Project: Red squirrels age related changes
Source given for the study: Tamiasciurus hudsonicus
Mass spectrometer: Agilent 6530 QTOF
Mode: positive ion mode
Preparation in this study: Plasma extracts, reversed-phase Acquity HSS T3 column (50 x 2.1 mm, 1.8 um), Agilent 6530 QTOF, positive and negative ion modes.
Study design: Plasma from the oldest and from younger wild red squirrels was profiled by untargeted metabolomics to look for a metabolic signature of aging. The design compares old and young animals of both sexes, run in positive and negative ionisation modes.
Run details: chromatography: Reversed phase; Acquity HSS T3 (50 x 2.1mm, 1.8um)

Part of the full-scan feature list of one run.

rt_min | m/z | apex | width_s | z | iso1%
24.25 | 416.365 | 7.3e3 | 3 | - | -
24.25 | 101.965 | 5.8e3 | 15 | - | -
24.26 | 142.990 | 5.1e3 | 12 | - | -
24.26 | 671.572 | 5.0e3 | 5 | 1 | 48
24.26 | 174.958 | 4.2e3 | 13 | - | -
24.26 | 167.010 | 4.0e3 | 14 | - | -
24.26 | 417.370 | 3.4e3 | 4 | - | -
24.27 | 99.969 | 1.3e4 | 13 | - | -
24.27 | 141.960 | 1.0e4 | 16 | - | -
24.27 | 669.559 | 9.8e3 | 5 | 1 | 53
24.27 | 127.957 | 8.4e3 | 13 | - | -
24.27 | 173.962 | 5.7e3 | 13 | - | -
24.27 | 413.266 | 5.5e3 | 12 | 1 | 32
24.27 | 159.982 | 5.1e3 | 12 | 1 | 18
24.27 | 740.565 | 5.0e3 | 8 | - | -
24.27 | 776.540 | 4.4e3 | 4 | 2 | 90
24.27 | 750.544 | 4.1e3 | 3 | 2 | 50
24.27 | 854.568 | 3.1e3 | 9 | - | -
24.27 | 155.003 | 3.0e3 | 12 | - | -
24.28 | 145.954 | 1.5e4 | 13 | 1 | 10
24.28 | 140.995 | 1.1e4 | 13 | - | -
24.28 | 369.352 | 8.7e3 | 12 | 1 | 29
24.28 | 816.543 | 7.3e3 | 6 | 1 | 56
24.28 | 822.527 | 4.9e3 | 10 | - | -
24.28 | 116.986 | 4.4e3 | 13 | - | -
24.28 | 780.041 | 4.2e3 | 4 | - | -
24.28 | 750.551 | 3.5e3 | 6 | 2 | 58
24.28 | 138.972 | 3.4e3 | 13 | - | -
24.28 | 113.976 | 3.0e3 | 14 | - | -
24.29 | 794.567 | 7.9e3 | 6 | 1 | 59
24.29 | 752.028 | 6.3e3 | 3 | - | -
24.29 | 469.365 | 4.2e3 | 3 | 1 | 33
24.29 | 760.524 | 3.6e3 | 3 | 2 | 75
24.29 | 429.372 | 3.0e3 | 4 | 1 | 31
24.29 | 311.152 | 4.8e3 | 4 | 1 | 19
24.29 | 182.969 | 4.7e3 | 14 | - | -
24.29 | 407.255 | 3.2e3 | 4 | 2 | 62
24.30 | 372.273 | 1.0e4 | 3 | 2 | 32
24.30 | 792.045 | 4.8e3 | 3 | 1 | 40
24.30 | 738.038 | 3.4e3 | 4 | 2 | 107
24.31 | 770.569 | 1.3e4 | 7 | 1 | 50
24.31 | 788.537 | 7.9e3 | 4 | 2 | 84
24.31 | 792.550 | 7.7e3 | 8 | 1 | 51
24.31 | 797.528 | 3.3e3 | 3 | 2 | 105
24.31 | 401.768 | 3.0e3 | 3 | - | -
24.32 | 591.264 | 8.8e3 | 9 | 1 | 42
24.34 | 835.030 | 7.4e3 | 4 | 2 | 92
24.34 | 430.749 | 4.1e3 | 5 | 2 | 55
24.34 | 444.262 | 3.6e3 | 4 | 2 | 57
24.34 | 825.542 | 1.8e4 | 4 | 2 | 103
24.34 | 834.539 | 8.6e3 | 4 | 1 | 80
24.34 | 431.749 | 7.5e3 | 5 | 2 | 57
24.34 | 432.749 | 4.1e3 | 4 | 2 | 48
24.34 | 720.566 | 3.2e3 | 6 | - | -
24.35 | 478.331 | 1.7e4 | 8 | 1 | 30
24.35 | 832.584 | 9.5e3 | 5 | 1 | 64
24.35 | 385.169 | 6.2e3 | 5 | 1 | 30
24.35 | 766.553 | 5.6e3 | 4 | 1 | 34
24.35 | 756.587 | 5.0e3 | 3 | - | -
24.35 | 720.558 | 3.5e3 | 4 | 1 | 50
24.35 | 890.524 | 3.2e3 | 5 | 1 | 59
24.36 | 786.522 | 9.4e3 | 3 | - | -
24.36 | 739.573 | 7.6e3 | 4 | - | -
24.37 | 813.539 | 1.2e4 | 2 | 2 | 92
24.37 | 822.539 | 5.0e3 | 5 | 2 | 94
24.37 | 722.516 | 3.2e3 | 4 | 1 | 60
24.38 | 361.169 | 6.2e3 | 3 | - | -
24.38 | 432.258 | 3.9e3 | 2 | - | -
24.38 | 817.053 | 3.8e3 | 5 | - | -
24.39 | 801.543 | 1.6e4 | 3 | 2 | 103
24.39 | 811.030 | 7.5e3 | 3 | 2 | 80
24.39 | 419.750 | 5.3e3 | 3 | 2 | 46
24.39 | 418.748 | 3.0e3 | 3 | - | -
24.42 | 740.529 | 3.8e3 | 3 | 1 | 54
24.42 | 789.547 | 3.8e3 | 5 | 2 | 105
24.49 | 716.523 | 6.4e3 | 3 | 1 | 39
24.50 | 777.539 | 1.6e4 | 5 | 2 | 95
24.50 | 786.528 | 7.9e3 | 4 | 2 | 85
24.51 | 407.748 | 6.3e3 | 5 | 2 | 37
24.51 | 789.538 | 4.6e3 | 6 | 2 | 75
24.51 | 420.258 | 4.0e3 | 10 | - | -
24.51 | 406.748 | 3.8e3 | 4 | 2 | 47
24.52 | 804.554 | 2.0e4 | 10 | 1 | 67
24.52 | 478.329 | 1.4e4 | 5 | 1 | 27
24.52 | 833.582 | 8.2e3 | 7 | - | -
24.52 | 591.263 | 7.1e3 | 6 | 1 | 38
24.52 | 410.762 | 3.5e3 | 5 | 2 | 62
24.52 | 754.572 | 3.2e3 | 6 | 1 | 61
24.54 | 802.548 | 1.2e4 | 4 | 2 | 96
24.54 | 806.055 | 5.9e3 | 5 | - | -
24.54 | 812.035 | 5.1e3 | 6 | - | -
24.54 | 743.602 | 3.7e3 | 4 | 1 | 56
24.54 | 423.769 | 2.3e4 | 5 | 2 | 57
24.54 | 140.995 | 6.1e3 | 10 | - | -
24.54 | 827.556 | 6.1e3 | 4 | 2 | 116
24.54 | 432.757 | 3.6e3 | 5 | - | -
24.54 | 836.545 | 3.4e3 | 4 | 2 | 107
24.55 | 766.543 | 1.1e4 | 4 | 1 | 51
24.55 | 731.601 | 4.4e3 | 5 | 1 | 55
24.56 | 768.558 | 1.1e4 | 4 | 1 | 47
24.57 | 824.544 | 4.6e3 | 6 | 2 | 96
24.57 | 800.040 | 3.4e3 | 6 | 2 | 87
24.58 | 815.556 | 8.4e3 | 6 | 2 | 95
24.58 | 791.048 | 5.6e3 | 5 | - | -
24.58 | 819.061 | 4.0e3 | 6 | 1 | 44
24.58 | 794.052 | 3.8e3 | 6 | - | -
24.58 | 339.167 | 3.4e3 | 10 | - | -
24.59 | 504.346 | 1.3e4 | 6 | 1 | 32
24.59 | 617.278 | 6.2e3 | 6 | - | -
24.59 | 793.578 | 6.0e3 | 5 | - | -
24.60 | 420.756 | 5.9e3 | 7 | 2 | 50
24.60 | 419.755 | 3.6e3 | 8 | - | -
24.60 | 799.546 | 3.1e3 | 5 | - | -
24.60 | 803.556 | 1.5e4 | 7 | 2 | 98
24.60 | 812.550 | 1.2e4 | 6 | 2 | 56
24.60 | 791.573 | 1.1e4 | 5 | - | -
24.60 | 337.168 | 8.2e3 | 9 | 1 | 21
24.60 | 805.056 | 4.4e3 | 7 | - | -
24.60 | 814.556 | 3.7e3 | 10 | - | -
24.60 | 868.539 | 3.0e3 | 7 | 1 | 55
24.61 | 742.541 | 1.1e4 | 5 | 1 | 45
24.61 | 433.265 | 3.3e3 | 9 | 2 | 71
24.62 | 84.960 | 1.5e4 | 9 | - | -
24.62 | 145.954 | 8.3e3 | 10 | 1 | 9
24.62 | 99.969 | 7.3e3 | 10 | - | -
24.62 | 818.566 | 7.3e3 | 7 | 1 | 53
24.62 | 186.981 | 6.6e3 | 10 | - | -
24.62 | 141.959 | 6.1e3 | 10 | - | -
24.62 | 127.957 | 3.9e3 | 10 | - | -
24.63 | 748.531 | 2.1e4 | 4 | 1 | 47
24.63 | 143.959 | 2.0e4 | 10 | - | -
24.63 | 431.389 | 1.9e4 | 4 | 1 | 31
24.63 | 184.985 | 1.7e4 | 10 | - | -
24.63 | 168.982 | 1.4e4 | 10 | - | -
24.63 | 430.380 | 1.2e4 | 4 | - | -
24.63 | 820.584 | 7.6e3 | 5 | 1 | 61
24.63 | 429.373 | 4.3e3 | 3 | - | -
24.63 | 764.531 | 3.2e3 | 6 | 1 | 51
24.63 | 173.961 | 3.2e3 | 9 | - | -
24.63 | 116.986 | 3.1e3 | 10 | - | -
24.64 | 385.281 | 6.7e3 | 3 | 2 | 46
24.64 | 777.067 | 5.6e3 | 5 | 2 | 96
24.65 | 754.590 | 1.2e4 | 8 | - | -
24.65 | 478.329 | 7.8e3 | 4 | 1 | 30
24.65 | 363.184 | 3.8e3 | 4 | 1 | 23
24.70 | 795.051 | 3.0e3 | 16 | - | -
24.70 | 925.515 | 3.3e3 | 11 | 1 | 61
24.71 | 755.595 | 3.4e3 | 6 | - | -
24.72 | 718.575 | 1.3e4 | 5 | 1 | 45
24.72 | 669.558 | 1.0e4 | 8 | 1 | 51
24.72 | 671.572 | 6.2e3 | 8 | 1 | 39
24.72 | 805.549 | 3.3e3 | 8 | - | -
24.72 | 740.558 | 3.2e3 | 6 | 1 | 47
24.72 | 695.573 | 3.1e3 | 8 | 1 | 58
24.73 | 905.755 | 3.5e3 | 8 | 1 | 66
24.74 | 816.584 | 1.5e4 | 6 | 1 | 55
24.74 | 746.516 | 1.5e4 | 4 | 1 | 54
24.74 | 591.263 | 7.7e3 | 10 | 1 | 40
24.74 | 822.591 | 5.5e3 | 3 | 1 | 55
24.74 | 778.549 | 3.5e3 | 6 | 2 | 75
24.74 | 402.764 | 3.1e3 | 7 | - | -
24.75 | 838.565 | 3.3e3 | 7 | 1 | 53
24.76 | 783.048 | 3.7e3 | 8 | - | -
24.77 | 390.764 | 8.9e3 | 4 | 1 | 16
24.77 | 386.763 | 6.9e3 | 5 | 2 | 51
24.77 | 575.268 | 4.2e3 | 7 | 1 | 40
24.78 | 775.565 | 8.7e3 | 6 | - | -
24.78 | 856.580 | 6.8e3 | 9 | 1 | 61
24.78 | 399.753 | 4.8e3 | 3 | 2 | 46
24.78 | 391.272 | 4.7e3 | 5 | - | -
24.78 | 116.985 | 4.1e3 | 6 | - | -
24.78 | 776.556 | 3.9e3 | 5 | 2 | 49
24.79 | 700.528 | 1.8e4 | 4 | 1 | 45
24.79 | 145.954 | 1.3e4 | 8 | - | -
24.79 | 140.995 | 9.2e3 | 7 | - | -
24.79 | 405.769 | 7.9e3 | 5 | 2 | 54
24.79 | 182.971 | 4.5e3 | 7 | - | -
24.79 | 167.010 | 3.6e3 | 8 | - | -
24.79 | 807.056 | 3.0e3 | 5 | - | -
24.80 | 141.960 | 8.9e3 | 8 | - | -
24.80 | 127.957 | 6.8e3 | 7 | - | -
24.80 | 722.511 | 5.9e3 | 4 | 1 | 49
24.80 | 173.961 | 4.9e3 | 7 | - | -
24.80 | 101.965 | 4.8e3 | 7 | - | -
24.80 | 159.983 | 4.3e3 | 7 | - | -
24.80 | 174.958 | 3.4e3 | 6 | - | -
24.80 | 84.960 | 2.3e4 | 7 | - | -
24.80 | 99.969 | 1.1e4 | 7 | - | -
24.80 | 116.986 | 4.4e3 | 8 | - | -
24.80 | 142.990 | 3.8e3 | 7 | - | -
24.81 | 424.776 | 1.1e4 | 5 | 2 | 59
24.81 | 415.769 | 4.2e3 | 8 | 1 | 31
24.81 | 504.346 | 3.0e3 | 4 | 1 | 31
24.82 | 577.283 | 5.4e3 | 4 | 1 | 33
24.82 | 415.774 | 4.0e3 | 7 | 1 | 33
24.82 | 809.065 | 3.6e3 | 4 | - | -
24.82 | 852.537 | 3.1e3 | 5 | - | -
24.82 | 796.054 | 3.1e3 | 7 | 1 | 69
24.83 | 403.773 | 1.7e4 | 4 | 2 | 56
24.83 | 412.760 | 9.9e3 | 4 | 2 | 69
